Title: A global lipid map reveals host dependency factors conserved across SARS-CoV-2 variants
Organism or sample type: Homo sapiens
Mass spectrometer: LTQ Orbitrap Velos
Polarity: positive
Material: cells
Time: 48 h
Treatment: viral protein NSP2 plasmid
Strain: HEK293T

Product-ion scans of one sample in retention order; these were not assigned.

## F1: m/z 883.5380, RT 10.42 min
443.292	7
527.352	9
575.424	18
583.303	8
605.379	112
606.362	39
631.397	8
661.404	59
662.421	23
883.547	999

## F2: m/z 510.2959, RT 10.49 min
104.107	115
119.142	14
125.107	15
142.030	17
167.981	417
184.075	18
223.115	14
238.911	14
263.883	17
296.044	16
366.989	16
397.409	15
449.243	999
467.256	44
493.509	17
497.944	15
506.307	16
510.295	889

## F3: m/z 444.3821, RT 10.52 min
110.963	204
155.052	81
197.030	83
218.086	93
255.775	101
271.083	81
303.036	194
305.345	76
310.220	197
311.216	305
313.191	114
318.103	84
325.311	306
329.307	235
338.322	856
339.253	128
352.233	174
356.229	139
359.230	241
362.999	206
367.392	255
379.022	85
380.064	78
381.320	122
382.403	551
384.233	549
386.303	940
387.262	274
402.079	135
403.234	224
412.356	101
416.285	119
425.766	176
426.701	521
427.359	999
429.140	191

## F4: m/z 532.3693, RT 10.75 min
137.065	48
154.990	41
185.115	47
223.139	59
265.736	75
267.200	57
272.101	78
279.130	52
295.120	94
296.092	47
365.298	83
371.971	70
387.187	48
392.072	85
399.156	45
414.318	44
416.203	90
419.155	93
427.393	46
433.229	61
444.322	43
447.307	71
450.301	194
451.361	57
472.308	63
473.306	229
474.361	143
475.106	136
485.267	75
497.344	108
498.447	43
513.399	217
514.360	402
515.402	999
517.127	249
524.274	144

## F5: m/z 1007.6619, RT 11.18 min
490.775	164
519.441	246
629.622	117
699.963	97
701.170	874
712.369	67
723.307	167
743.570	164
764.573	57
781.544	73
789.642	78
819.900	75
837.425	122
841.570	111
843.749	198
857.544	65
858.873	312
877.138	85
891.469	193
893.578	262
903.729	47
905.981	245
922.753	999
925.381	306
926.029	179
939.151	186
941.634	246
947.367	264
948.834	226
950.081	624
957.079	340
969.633	152
971.546	104
976.802	119
987.390	310
989.697	140

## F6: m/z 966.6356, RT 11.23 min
329.347	76
441.404	48
451.342	70
526.157	47
621.344	61
630.579	54
632.706	63
637.490	64
650.656	41
660.351	81
682.312	136
708.685	89
712.068	46
763.404	77
802.355	45
813.075	59
818.401	135
824.512	113
837.566	147
841.554	86
870.985	77
875.973	183
878.432	50
881.525	460
883.734	200
884.566	216
893.485	999
897.634	179
904.736	61
906.293	123
916.617	77
922.674	139
931.721	684
948.431	140
949.460	402
957.630	51

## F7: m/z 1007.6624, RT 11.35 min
227.235	63
286.998	175
364.121	295
447.362	175
465.193	41
525.081	331
531.475	100
583.250	134
662.277	169
699.274	53
700.485	88
701.435	888
702.212	107
754.379	42
763.453	445
875.467	84
889.273	239
892.648	212
922.322	489
923.312	109
924.122	76
925.368	999
931.012	207
931.751	114
933.778	272
935.280	51
939.490	350
947.486	301
949.477	271
957.556	89
963.613	137
965.204	426
967.071	212
989.483	370
990.641	15

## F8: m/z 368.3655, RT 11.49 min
95.069	68
124.102	33
125.139	52
144.101	71
195.079	48
196.905	68
207.075	115
209.128	84
212.141	30
222.164	43
224.258	37
236.083	70
241.115	68
247.313	28
255.320	76
261.315	76
263.210	71
277.194	43
280.240	50
281.189	61
283.024	57
286.177	61
297.328	40
298.112	43
305.296	39
307.287	74
308.212	110
310.194	147
312.169	22
313.314	49
318.348	86
322.252	28
324.394	999
327.223	151
332.404	24
350.288	733

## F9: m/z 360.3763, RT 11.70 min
89.127	16
106.120	25
127.089	33
153.914	30
167.104	30
175.934	113
180.166	50
183.186	59
197.130	36
202.247	35
210.124	29
211.194	61
268.267	81
277.286	60
278.063	177
279.127	53
287.166	13
292.183	28
296.268	19
324.374	54
341.407	999
342.324	490
343.366	158

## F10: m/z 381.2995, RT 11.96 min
320.912	7
381.301	999

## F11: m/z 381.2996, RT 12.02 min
380.352	999
380.388	10
380.423	14
380.445	7
381.299	869
381.353	217
381.392	9
381.424	6

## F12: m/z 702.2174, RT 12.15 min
174.918	145
282.333	223
355.134	531
371.147	167
378.243	242
415.463	214
420.277	164
429.257	535
435.068	294
441.155	239
445.231	786
455.531	148
456.263	212
463.175	216
485.342	179
503.301	817
536.541	339
543.629	153
562.784	331
582.355	223
587.621	251
603.560	836
628.460	131
630.318	240
639.855	278
642.209	999
653.574	217
656.633	178
658.012	459
667.080	804
674.582	232
675.465	236
681.827	196
683.650	441
684.639	989
685.598	984

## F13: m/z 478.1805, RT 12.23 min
102.124	49
150.183	67
166.190	39
191.105	15
218.113	24
238.243	16
247.258	151
297.308	71
302.165	45
303.935	88
311.356	14
321.376	91
328.359	20
337.318	35
346.142	94
353.149	21
371.213	618
372.281	140
376.305	64
379.936	58
391.430	85
392.944	61
396.997	16
405.497	104
406.357	66
411.092	78
418.425	38
419.374	155
420.251	999
421.134	86
442.481	53
443.214	18
448.189	15
459.479	284
460.504	610
461.560	50

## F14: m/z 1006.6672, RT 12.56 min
277.199	46
543.295	53
599.282	189
615.358	65
652.199	66
653.209	113
690.603	75
693.690	50
707.509	53
709.199	476
709.943	37
713.265	59
726.529	60
731.484	90
747.520	265
764.372	541
765.371	999
787.302	45
803.552	177
819.637	70
820.584	284
821.490	430
824.515	44
854.697	40
864.684	73
876.314	217
890.437	48
897.117	39
914.552	58
917.412	87
924.281	57
924.959	44
948.290	51
949.006	50
971.556	47
988.852	58

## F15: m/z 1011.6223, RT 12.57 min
703.510	113
733.441	999
734.521	236
735.816	59
899.675	346
900.742	94
921.678	647
922.832	173
951.529	69
982.243	65

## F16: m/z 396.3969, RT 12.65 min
117.145	793
145.835	763
166.158	999
245.843	788
256.294	913
324.036	791
327.181	888

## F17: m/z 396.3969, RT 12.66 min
87.034	59
128.971	28
148.127	124
195.204	43
198.059	13
212.175	11
216.195	163
222.971	42
240.193	104
249.174	55
264.191	124
297.321	24
307.339	60
309.104	29
311.277	46
313.987	80
314.955	38
319.394	132
323.309	32
325.283	14
327.948	96
329.333	150
330.300	128
339.348	143
340.345	13
350.673	42
354.317	50
361.244	26
369.430	36
378.306	478
379.373	999

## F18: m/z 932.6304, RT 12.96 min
320.175	305
461.291	256
565.989	953
632.352	345
635.355	480
647.556	523
650.385	351
651.437	391
672.616	233
678.346	173
746.589	94
787.513	149
800.464	210
815.395	703
847.095	510
847.779	694
850.590	999
858.485	691
864.704	420
872.555	297
874.570	86
888.685	123
889.629	473
896.482	275
904.534	453

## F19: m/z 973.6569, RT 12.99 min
262.273	226
278.995	207
383.315	232
405.039	340
425.139	99
463.095	936
555.210	393
568.260	520
617.359	402
667.282	171
669.791	65
673.822	123
686.382	180
705.572	120
714.242	57
718.568	111
776.348	122
785.411	174
806.393	166
851.468	217
853.484	58
873.329	250
879.291	144
891.250	488
897.640	255
913.536	361
914.147	301
915.522	665
916.605	146
917.627	239
929.656	999
931.157	173
937.586	576
941.815	157
943.636	70
949.987	332

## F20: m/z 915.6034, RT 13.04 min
409.249	26
474.511	397
583.190	290
673.536	139
748.579	81
775.553	297
847.253	357
855.471	921
856.381	366
857.583	394
870.714	224
871.560	163
872.391	178
885.390	188
897.652	999
900.801	535

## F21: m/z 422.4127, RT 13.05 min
109.104	83
138.164	114
146.067	72
155.192	30
159.887	177
178.181	44
179.166	44
190.047	60
215.027	83
227.241	273
242.272	88
254.284	67
264.240	129
268.143	234
290.231	39
304.123	101
304.951	51
306.264	48
316.104	48
335.280	68
341.242	229
362.450	279
364.434	452
365.194	133
367.124	240
376.238	63
377.355	51
379.233	90
387.201	51
393.163	58
403.398	109
404.305	999
405.374	448
413.354	234
415.808	135

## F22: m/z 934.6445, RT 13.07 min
259.259	23
471.231	49
527.458	97
566.304	33
581.336	54
583.457	34
629.305	24
635.516	33
637.203	93
657.371	80
659.441	88
675.707	51
692.226	40
693.319	270
731.492	210
748.737	294
749.396	999
759.868	66
761.470	32
778.946	42
787.499	77
804.823	107
805.593	113
819.298	50
835.381	26
849.451	51
852.354	28
860.645	86
861.323	55
874.498	95
876.491	97
888.807	52
890.780	34
899.664	170
904.670	74
916.593	59

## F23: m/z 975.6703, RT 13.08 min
304.931	161
323.034	633
555.180	215
556.245	49
569.164	375
647.616	189
669.215	283
670.120	244
675.615	278
697.575	76
717.531	510
815.822	221
825.378	334
832.379	179
876.367	364
891.155	492
892.620	129
893.535	368
898.524	374
914.195	207
915.398	301
917.520	999
931.613	84
940.322	128

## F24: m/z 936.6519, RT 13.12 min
259.157	146
528.544	87
529.337	126
628.430	101
629.556	107
636.446	91
637.364	716
638.582	114
639.372	147
657.339	174
658.628	290
659.446	834
660.424	274
661.383	231
676.547	89
677.479	90
693.266	202
694.445	467
695.371	226
732.525	337
733.430	689
749.898	861
750.769	996
751.524	999
789.447	214
805.631	114
806.744	233
807.572	188
844.548	111
845.613	297
851.432	363
854.363	153
862.838	93
876.211	236
894.628	111
901.590	767

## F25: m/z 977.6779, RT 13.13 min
324.178	151
339.196	113
377.275	316
523.483	270
639.291	441
667.349	137
669.286	229
673.462	97
677.589	222
685.455	999
693.088	85
694.492	104
699.213	93
716.351	342
717.475	905
732.604	126
733.590	142
747.515	153
759.625	214
767.685	129
811.700	165
831.534	317
876.608	92
892.584	68
894.107	194
895.439	474
896.073	114
903.681	245
909.114	118
917.443	748
919.458	652
933.852	161
941.632	916
947.662	694
959.079	156
959.980	323

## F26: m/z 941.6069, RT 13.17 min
631.390	43
632.419	104
633.438	67
640.465	37
661.460	383
662.432	999
663.418	517

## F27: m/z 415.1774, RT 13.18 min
101.130	21
107.013	695
119.107	36
121.076	33
133.059	25
143.128	28
149.023	140
157.068	19
159.053	606
161.013	89
167.046	20
171.024	133
173.180	49
179.135	40
183.163	25
185.126	34
187.152	55
189.095	129
195.128	16
201.067	346
203.099	22
207.058	15
213.081	146
219.067	542
231.085	406
249.110	821
265.164	43
267.091	88
297.180	29
309.111	999
327.103	14
349.309	19
354.368	17
379.316	20
397.370	77
398.235	42

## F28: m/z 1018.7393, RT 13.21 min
323.155	102
579.435	32
583.519	37
600.397	67
605.469	201
639.653	245
641.128	68
660.821	46
663.380	127
677.715	108
678.518	36
687.370	109
695.684	116
740.468	311
741.376	86
794.608	83
850.512	55
874.415	55
875.466	91
899.624	49
901.263	45
911.388	197
918.040	18
923.480	29
932.350	149
934.518	121
936.254	148
955.627	999
956.333	126
957.479	97
958.713	874
960.618	48
972.449	147
977.291	115
990.642	110
999.787	157

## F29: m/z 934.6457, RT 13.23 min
471.301	28
527.279	150
527.923	12
583.468	96
619.385	24
636.613	90
637.271	40
639.474	58
675.326	125
676.053	11
691.699	111
693.175	626
694.173	86
731.393	545
747.459	110
748.680	679
749.404	999
750.722	56
758.328	22
787.478	197
802.908	11
803.672	15
804.619	155
805.449	248
806.067	12
811.014	12
843.580	158
852.436	11
859.659	45
861.155	133
862.233	19
899.572	319

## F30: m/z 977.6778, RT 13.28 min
457.252	123
548.425	275
552.278	336
569.356	250
639.384	227
647.345	69
685.327	847
697.701	324
717.340	306
721.174	188
744.622	208
759.268	139
761.826	219
773.648	147
789.203	136
808.457	256
815.287	369
833.511	91
854.475	78
863.631	241
865.714	178
895.140	378
909.342	350
917.483	999
919.352	341
920.616	345

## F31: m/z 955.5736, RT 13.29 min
661.231	15
663.436	21
669.476	14
677.414	111
695.507	14
737.502	18
843.582	108
873.404	16
898.568	80
899.579	999
901.154	27
925.594	23

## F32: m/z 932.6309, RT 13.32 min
196.149	68
432.095	98
509.271	60
548.336	79
569.084	232
591.356	83
603.993	106
606.613	80
640.388	81
660.534	82
672.596	301
675.370	75
676.263	241
677.319	119
678.357	121
691.347	187
731.526	107
747.217	150
787.533	373
788.432	337
789.612	94
791.663	55
800.754	54
816.423	217
847.407	113
872.176	236
872.781	117
873.781	134
880.630	57
888.503	172
897.592	319
898.318	112
900.571	999
901.432	248
914.294	197
914.977	206

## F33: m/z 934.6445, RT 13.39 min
339.386	128
342.221	95
527.380	999
597.271	258
637.018	178
657.625	104
675.593	196
692.942	247
693.553	593
728.764	60
731.570	811
739.586	150
749.444	516
787.672	77
803.331	83
804.835	397
806.110	369
813.730	221
816.702	101
818.477	335
842.488	528
852.508	628
853.191	275
856.673	299
860.005	201
866.606	81
874.788	679
875.528	108
876.694	861
878.210	481
890.564	337
892.333	63
899.675	489
902.584	663
915.683	445
916.766	625

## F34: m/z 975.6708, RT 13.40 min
259.014	497
339.359	207
379.026	241
541.436	333
601.318	430
605.563	310
608.159	172
723.562	122
750.344	239
799.551	93
828.443	258
855.738	144
859.463	840
863.562	308
893.040	420
893.917	684
900.393	242
907.974	327
909.475	462
914.729	999
915.505	469
916.485	152
917.669	404
922.680	82
933.368	120
941.529	262
943.318	211
957.638	92

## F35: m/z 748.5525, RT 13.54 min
166.027	15
184.050	926
211.104	11
237.159	18
410.405	12
422.180	27
441.008	10
463.400	15
466.325	17
476.384	336
477.134	10
493.421	21
494.332	657
504.494	346
521.248	22
522.419	999
523.125	10
524.135	10
532.346	12
542.509	18
628.651	20
654.425	13
664.191	11
666.654	25
689.438	12
706.035	20
712.781	14
717.059	12
730.528	221
731.356	26

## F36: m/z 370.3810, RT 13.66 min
115.052	524
143.014	475
144.877	472
242.297	554
246.878	503
311.292	848
325.838	491
326.116	749
352.323	999

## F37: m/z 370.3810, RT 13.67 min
103.093	15
121.146	153
124.012	69
175.187	21
176.122	25
177.171	47
180.164	67
182.127	40
183.160	47
186.950	18
198.193	19
203.185	13
220.940	59
227.168	999
234.171	37
255.014	65
265.210	103
266.252	41
280.276	24
283.181	20
286.360	16
288.197	51
296.163	75
297.312	47
311.250	67
311.929	45
324.359	41
326.278	50
327.147	53
328.244	92
334.367	39
335.413	28
338.401	15
352.343	855
353.282	949
354.914	59

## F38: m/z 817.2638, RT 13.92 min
184.059	60
313.265	29
385.022	25
397.393	28
415.316	122
433.232	904
435.266	25
437.265	57
455.236	30
462.057	38
464.376	29
487.312	53
505.377	550
520.672	30
562.406	26
564.358	30
575.711	45
634.645	41
646.677	25
653.342	37
673.771	61
729.557	29
734.845	84
739.543	37
743.262	32
748.879	53
751.570	58
756.569	24
757.539	178
758.812	122
766.789	39
773.420	47
787.928	50
799.404	999
800.396	186
801.061	56

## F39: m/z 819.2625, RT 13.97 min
184.005	100
221.900	47
378.896	35
415.212	73
433.198	119
434.151	207
459.245	162
481.133	241
483.216	53
488.494	148
489.197	39
496.968	44
505.322	184
506.278	343
507.293	99
538.211	36
610.248	35
623.642	47
646.436	46
672.013	37
674.490	49
721.856	41
731.711	59
737.222	35
738.517	57
759.393	173
760.094	47
767.134	73
782.430	120
784.540	304
785.572	145
799.486	61
800.546	999
801.525	369
802.494	51
803.265	45

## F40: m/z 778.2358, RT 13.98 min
184.066	599
280.998	308
283.009	384
293.115	243
297.007	200
311.300	184
313.266	377
343.170	190
354.950	240
357.080	345
371.108	194
372.073	159
373.146	402
429.190	221
431.001	342
445.327	147
503.105	183
504.041	372
505.118	653
518.445	508
519.245	164
521.361	184
637.490	133
657.551	233
688.399	167
690.619	210
698.504	219
699.708	288
717.592	228
718.493	171
720.504	161
742.442	870
743.269	999
745.499	121
759.586	379
760.597	683
